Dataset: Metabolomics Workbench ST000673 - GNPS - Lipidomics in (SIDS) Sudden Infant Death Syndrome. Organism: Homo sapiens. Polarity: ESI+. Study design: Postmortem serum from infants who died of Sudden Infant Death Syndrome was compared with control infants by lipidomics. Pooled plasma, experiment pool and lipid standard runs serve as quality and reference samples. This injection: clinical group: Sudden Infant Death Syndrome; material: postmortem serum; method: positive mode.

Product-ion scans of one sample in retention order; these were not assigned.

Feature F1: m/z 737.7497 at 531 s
Strong (> 20 %):
88.1137,632.6319,737.7468
Weak (≤ 20 %):
264.2684,282.2791,614.6241,638.6402,650.6415,702.5822,735.4056

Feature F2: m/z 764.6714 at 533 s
Strong (> 20 %):
579.5367,672.6232,764.6722
Weak (≤ 20 %):
184.0710,185.0730,448.3172,623.5005,632.6501,651.6528,747.7230

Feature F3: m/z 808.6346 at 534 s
Strong (> 20 %):
748.6113
Weak (≤ 20 %):
184.0725,432.3538,495.4383,509.4250,535.4335,591.4981,625.5144,749.5099,791.6774

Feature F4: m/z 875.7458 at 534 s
Strong (> 20 %):
788.6122,875.7402
Weak (≤ 20 %):
59.0639,184.0741,673.6310,692.6047,771.5900,816.5754,816.5985,840.7076

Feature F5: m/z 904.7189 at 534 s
Strong (> 20 %):
605.4763,631.4915,904.7289
Weak (≤ 20 %):
184.0729,275.2019,293.2104,577.5170,817.7177,869.7171,887.7281

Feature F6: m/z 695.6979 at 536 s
Strong (> 20 %):
580.5378,632.6324
Weak (≤ 20 %):
88.1138,264.2683,282.2755,408.2587,614.6254,633.6323,650.6400,660.5897

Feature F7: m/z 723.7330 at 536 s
Strong (> 20 %):
632.6326,723.7281
Weak (≤ 20 %):
74.0991,88.1159,264.2685,608.5634,614.6124,614.6428,650.6422,706.5918

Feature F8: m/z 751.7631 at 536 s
Strong (> 20 %):
102.1292,632.6337,634.6407,710.3799,751.7631
Weak (≤ 20 %):
88.1144,264.2708,652.6459,709.3633,711.3806

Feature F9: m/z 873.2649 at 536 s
Strong (> 20 %):
786.6003,873.2657
Weak (≤ 20 %):
59.0638,184.0735,235.1746,813.6072,815.7099,837.7119,851.6675,856.7173

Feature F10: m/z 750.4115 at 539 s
Strong (> 20 %):
709.3782
Weak (≤ 20 %):
88.1141,617.1763,693.3484,750.4056

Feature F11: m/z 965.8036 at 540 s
Strong (> 20 %):
878.6951,965.7930
Weak (≤ 20 %):
88.1120,184.0735,877.6635,930.7421,947.8073,948.7607

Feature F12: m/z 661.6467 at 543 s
Strong (> 20 %):
626.6139
Weak (≤ 20 %):
293.2092,346.3298,360.3542,369.3440,370.3569,562.3945,644.6285,661.6473

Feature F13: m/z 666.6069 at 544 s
Strong (> 20 %):
648.6556,666.6135
Weak (≤ 20 %):
264.2678,265.2720,266.2751,283.2834,607.5646,630.6413,646.6552,649.6544

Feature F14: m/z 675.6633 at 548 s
Strong (> 20 %):
360.3522,640.6274
Weak (≤ 20 %):
658.6359,675.6627

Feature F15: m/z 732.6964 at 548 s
Strong (> 20 %):
732.6974
Weak (≤ 20 %):
88.1129,133.0877,177.1110,184.0732,411.3712,521.4509,547.3302,645.5818,715.6381

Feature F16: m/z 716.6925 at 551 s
Strong (> 20 %):
59.0636,716.6910

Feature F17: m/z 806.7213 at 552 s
Strong (> 20 %):
88.1139,184.0726,575.5027,806.7123
Weak (≤ 20 %):
343.2553,519.4368,521.4568,547.4738,603.5336,702.6008

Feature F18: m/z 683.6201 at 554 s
Strong (> 20 %):
369.3517,370.3541,683.6278
Weak (≤ 20 %):
149.1290,279.2266,367.3346,368.3405,383.3359,648.5770,666.4451

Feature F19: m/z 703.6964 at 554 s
Strong (> 20 %):
184.0728,703.6941
Weak (≤ 20 %):
133.0856,360.3513,369.3544,587.4957,591.4918,640.6230,685.5217,685.5708

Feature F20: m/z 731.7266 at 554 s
Strong (> 20 %):
74.0980,184.0721,731.7259
Weak (≤ 20 %):
74.0637,75.0955,264.2722,265.2769,370.3384,713.6119,714.5787

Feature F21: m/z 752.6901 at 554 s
Strong (> 20 %):
752.6804
Weak (≤ 20 %):
59.0623,60.0669,74.0990,88.0793,88.1129,389.3083,611.5289,637.5597,661.6615

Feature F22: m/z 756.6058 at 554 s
Strong (> 20 %):
696.5836,756.6055
Weak (≤ 20 %):
100.1111,184.0714,337.2400,355.2516,360.3535,397.2923,416.3047,754.1891

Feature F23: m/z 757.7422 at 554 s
Strong (> 20 %):
100.1129,757.7430
Weak (≤ 20 %):
83.0875,184.0720,337.2386,338.2443,398.3030,696.5827,697.5865

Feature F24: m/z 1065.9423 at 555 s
Strong (> 20 %):
391.2838,640.6254,675.6678
Weak (≤ 20 %):
149.0233,167.0335,261.1487,279.1574,360.3559,658.6406,1065.9426

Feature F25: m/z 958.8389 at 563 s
Strong (> 20 %):
958.8374
Weak (≤ 20 %):
88.1134,613.4813,623.5043,629.4740,647.5027,649.5252,659.5215,661.5417,941.7219

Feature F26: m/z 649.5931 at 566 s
Strong (> 20 %):
562.4054,649.5852
Weak (≤ 20 %):
88.1179,135.1147,179.1728,247.2414,341.3191,361.3117,369.3480,373.3136

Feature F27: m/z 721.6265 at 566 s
Strong (> 20 %):
59.0639,184.0713,439.3819,451.2205,495.4436,521.4423,521.4655,551.4881,580.5352,661.5402

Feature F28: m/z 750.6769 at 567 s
Strong (> 20 %):
88.1130,743.6033
Weak (≤ 20 %):
451.3798,493.4202,521.4526,549.4756,549.4976,577.5142,715.6017,715.7214

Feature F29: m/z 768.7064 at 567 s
Strong (> 20 %):
151.0752,191.1068,751.6284
Weak (≤ 20 %):
74.0986,149.1335,163.1473,184.0741,205.1223,397.3087,627.5187

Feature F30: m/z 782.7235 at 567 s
Strong (> 20 %):
88.1136,184.0731,782.7178
Weak (≤ 20 %):
551.5031,577.5189,599.4892,723.4890,747.6235,765.6859,780.2445

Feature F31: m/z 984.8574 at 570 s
Strong (> 20 %):
984.8550
Weak (≤ 20 %):
88.1138,281.0497,356.0697,431.0785,649.5170,769.6152,897.7306,902.7000,968.2532

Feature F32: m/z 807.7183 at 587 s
Strong (> 20 %):
807.7153
Weak (≤ 20 %):
59.0635,184.0717,590.5334,720.5683,748.5082,748.5530,771.6310,771.6574,805.1494

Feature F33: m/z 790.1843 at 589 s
Strong (> 20 %):
184.0714,573.4628,605.5543
Weak (≤ 20 %):
491.4188,495.4314,495.4520,517.4316,605.5394,772.5724,773.6752

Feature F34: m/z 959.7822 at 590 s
Strong (> 20 %):
899.6647,959.7913
Weak (≤ 20 %):
59.0633,521.4540,858.7267,872.7104,874.6964,900.6499,900.6895,901.7073

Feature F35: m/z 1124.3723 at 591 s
Strong (> 20 %):
88.1132,824.7042,825.6564
Weak (≤ 20 %):
184.0788,324.1797,794.7177,823.6967,899.7035,1038.6321

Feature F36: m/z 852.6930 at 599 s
Strong (> 20 %):
102.1286,852.6968
Weak (≤ 20 %):
100.1120,101.1111,184.0756,551.4878,765.6553,801.6395,817.6620,835.6445

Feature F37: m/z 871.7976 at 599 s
Strong (> 20 %):
572.4759,573.4875,574.4901,575.5023,576.5055,597.4875,598.4907,600.5065,854.7297
Weak (≤ 20 %):
599.5042

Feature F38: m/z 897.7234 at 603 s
Strong (> 20 %):
597.4879,598.4906,599.5032,600.5059,601.5190,602.5220,880.7477
Weak (≤ 20 %):
576.5068,624.5063,862.7379

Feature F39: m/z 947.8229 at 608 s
Strong (> 20 %):
601.5145,602.5210,625.5165,626.5204,930.7595
Weak (≤ 20 %):
287.2372,339.2894,340.2903,647.5009,648.5043

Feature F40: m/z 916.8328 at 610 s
Strong (> 20 %):
916.8236
Weak (≤ 20 %):
59.0633,88.1134,603.5350,605.5478,617.5121,899.7690

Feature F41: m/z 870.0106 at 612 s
Strong (> 20 %):
523.4719,589.6139,782.5542,782.5837,837.8608
Weak (≤ 20 %):
184.0730,782.5969,852.7176

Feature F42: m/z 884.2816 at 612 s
Strong (> 20 %):
563.5009,575.5075,577.5161,611.5046,611.8776,612.8953,625.5187,866.8315,867.7460,877.7232

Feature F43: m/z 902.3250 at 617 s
Strong (> 20 %):
597.8618,613.8903,902.3218
Weak (≤ 20 %):
578.5215,579.5244,580.5282,596.8570,598.8645,602.5142,885.7696

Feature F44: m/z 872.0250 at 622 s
Strong (> 20 %):
184.0705,550.4987,574.4858,575.4980,576.4911,598.5961,599.4998,784.5750,784.6160,854.7245

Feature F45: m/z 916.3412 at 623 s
Strong (> 20 %):
611.8757,612.8822,613.8886,916.3344
Weak (≤ 20 %):
609.8659,610.8711,614.8928,913.4050

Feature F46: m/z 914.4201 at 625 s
Strong (> 20 %):
609.8653,610.8723,611.8776,612.8837
Weak (≤ 20 %):
608.8596,613.8903,614.8929

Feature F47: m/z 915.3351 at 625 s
Strong (> 20 %):
610.8710,611.8778,612.8840,915.3295
Weak (≤ 20 %):
609.8654,613.8895,614.8949,912.3970

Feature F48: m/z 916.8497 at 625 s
Strong (> 20 %):
611.8781,612.8835,613.8906
Weak (≤ 20 %):
610.8755,614.8941

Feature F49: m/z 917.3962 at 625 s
Strong (> 20 %):
612.8827,613.8898
Weak (≤ 20 %):
611.8783,614.8938,914.4059

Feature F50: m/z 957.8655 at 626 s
Strong (> 20 %):
957.8634
Weak (≤ 20 %):
74.0979,100.1133,101.1139,940.7843

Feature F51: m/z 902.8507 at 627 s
Strong (> 20 %):
578.5232,579.5253,600.5060,601.5127,602.5219,603.5266,604.5375,605.5411,629.5408,885.7801

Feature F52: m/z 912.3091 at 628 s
Strong (> 20 %):
591.5312,608.8599,609.8649,912.3130
Weak (≤ 20 %):
607.8549,610.8715,611.8790,612.8841,894.8619,905.7579

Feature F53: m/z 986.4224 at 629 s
Strong (> 20 %):
986.4106
Weak (≤ 20 %):
88.1135,102.1298,103.1322,116.1391,116.1466,855.7399,903.3508,904.7364,983.3134

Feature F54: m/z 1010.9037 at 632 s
Strong (> 20 %):
1010.9025
Weak (≤ 20 %):
102.1282,178.1088,578.5201,851.7889,856.7514,876.7853,876.8340,881.7604,993.8691

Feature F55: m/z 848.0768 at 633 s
Strong (> 20 %):
184.0710,548.4676,551.5086,573.4863,574.4922,575.5032,576.5059,602.5137,830.8190
Weak (≤ 20 %):
760.5704

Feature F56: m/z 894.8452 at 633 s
Strong (> 20 %):
894.8442
Weak (≤ 20 %):
88.1144,184.0737,577.3493,577.4985,577.5172,807.5765,829.6669,859.6812,859.7217

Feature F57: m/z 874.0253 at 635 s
Strong (> 20 %):
574.4932,574.5841,575.5032,576.5035,578.5176,599.5118,600.5069,600.6027,786.5856,856.7507

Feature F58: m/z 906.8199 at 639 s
Strong (> 20 %):
906.8298
Weak (≤ 20 %):
603.5286,604.5273,605.5399,606.5471,607.5543,608.5621,609.5660,633.5746,889.8055

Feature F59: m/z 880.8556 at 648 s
Strong (> 20 %):
578.5220,579.5281,580.5378,581.5410,606.5546,607.5594
Weak (≤ 20 %):
551.5054,577.5177,605.5509,663.6231

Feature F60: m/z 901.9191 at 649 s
Strong (> 20 %):
601.5177,602.5227,602.6238,603.5344,604.5381
Weak (≤ 20 %):
600.5106,628.5347,814.6854,866.7661,884.7847

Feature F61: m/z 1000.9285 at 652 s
Strong (> 20 %):
689.6512,866.8086,1000.9174
Weak (≤ 20 %):
88.1129,116.1451,579.5330,940.6548

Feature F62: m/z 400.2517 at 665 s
Strong (> 20 %):
88.1138,400.2474
Weak (≤ 20 %):
74.1000,102.1293,271.1546,382.3130,383.2299,383.2657,383.2850,383.3410

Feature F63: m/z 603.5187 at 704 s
Strong (> 20 %):
88.1133,603.5216
Weak (≤ 20 %):
89.1147,417.2607,418.2538,526.2213,538.2495,586.4659

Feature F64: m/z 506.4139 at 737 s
Strong (> 20 %):
116.1439
Weak (≤ 20 %):
74.0975,88.1132,102.1278

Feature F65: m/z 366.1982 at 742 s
Strong (> 20 %):
88.1135,279.0932,366.1992
Weak (≤ 20 %):
181.0599,201.0472,223.1080,282.1768,324.1930,331.2504,349.2607

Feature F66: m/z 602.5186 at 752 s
Strong (> 20 %):
88.1133
Weak (≤ 20 %):
133.0868,134.0877,177.1089,416.2580,417.2605,515.2997,525.2183,537.2553,585.4388

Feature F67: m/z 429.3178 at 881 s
Strong (> 20 %):
429.3171
Weak (≤ 20 %):
88.1139,89.1170,102.1290,103.1321,116.1463,165.0912,371.1623,383.3303,411.2603

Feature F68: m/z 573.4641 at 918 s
Strong (> 20 %):
573.4644
Weak (≤ 20 %):
59.0634,88.1152,182.1656,261.1062,455.2256,513.1814,538.3412,538.4140

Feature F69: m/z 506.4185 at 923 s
Strong (> 20 %):
88.1134,116.1440,506.4200
Weak (≤ 20 %):
74.0988,102.1293

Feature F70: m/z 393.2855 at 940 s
Strong (> 20 %):
149.0229,150.0269,151.0280
Weak (≤ 20 %):
71.0877,167.0335,168.0375,169.0384,280.1621,281.1670,332.9531

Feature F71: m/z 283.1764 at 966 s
Strong (> 20 %):
114.9621,171.0243,196.1452,227.0895
Weak (≤ 20 %):
88.1124,102.9689,162.9888,223.0715,241.1542,266.1455

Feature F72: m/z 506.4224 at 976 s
Strong (> 20 %):
88.1134,116.1441,506.4203
Weak (≤ 20 %):
74.0973,102.1283

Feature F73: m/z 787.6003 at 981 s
Strong (> 20 %):
184.0727,787.6031
Weak (≤ 20 %):
185.0749,700.4987

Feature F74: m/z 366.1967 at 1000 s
Strong (> 20 %):
88.1131,279.0931,366.1990
Weak (≤ 20 %):
201.0459,223.1068,257.2101,279.1826,282.1802,324.1887,331.2540

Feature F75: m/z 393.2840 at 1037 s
Strong (> 20 %):
149.0234,150.0263,151.0282
Weak (≤ 20 %):
71.0873,167.0334,168.0368,169.0389,280.1608,281.1650,297.9156

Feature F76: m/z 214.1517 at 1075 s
Strong (> 20 %):
113.0350,127.0870,155.0821,197.1284,214.1542
Weak (≤ 20 %):
85.0414,88.1147,127.0386,171.1098,172.1427

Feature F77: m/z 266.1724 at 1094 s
Strong (> 20 %):
266.1731
Weak (≤ 20 %):
165.0028,181.0154,224.1048,224.1404,225.0262,231.1215,231.1582,249.1298,249.1738

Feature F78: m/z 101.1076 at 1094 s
Strong (> 20 %):
59.0631,101.1089
Weak (≤ 20 %):
55.0562,56.0615,59.0850,60.0490,60.0697,83.0873,84.0894

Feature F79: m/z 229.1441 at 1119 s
Strong (> 20 %):
127.0850,187.1032,187.1446,194.1610,212.1363,229.1445
Weak (≤ 20 %):
71.0534,127.9555,176.1539,211.1105

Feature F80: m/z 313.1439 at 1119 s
Strong (> 20 %):
91.0559,149.0221,205.0847,313.1452
Weak (≤ 20 %):
65.0426,100.1102,121.0255,170.1179,239.0718,296.2349
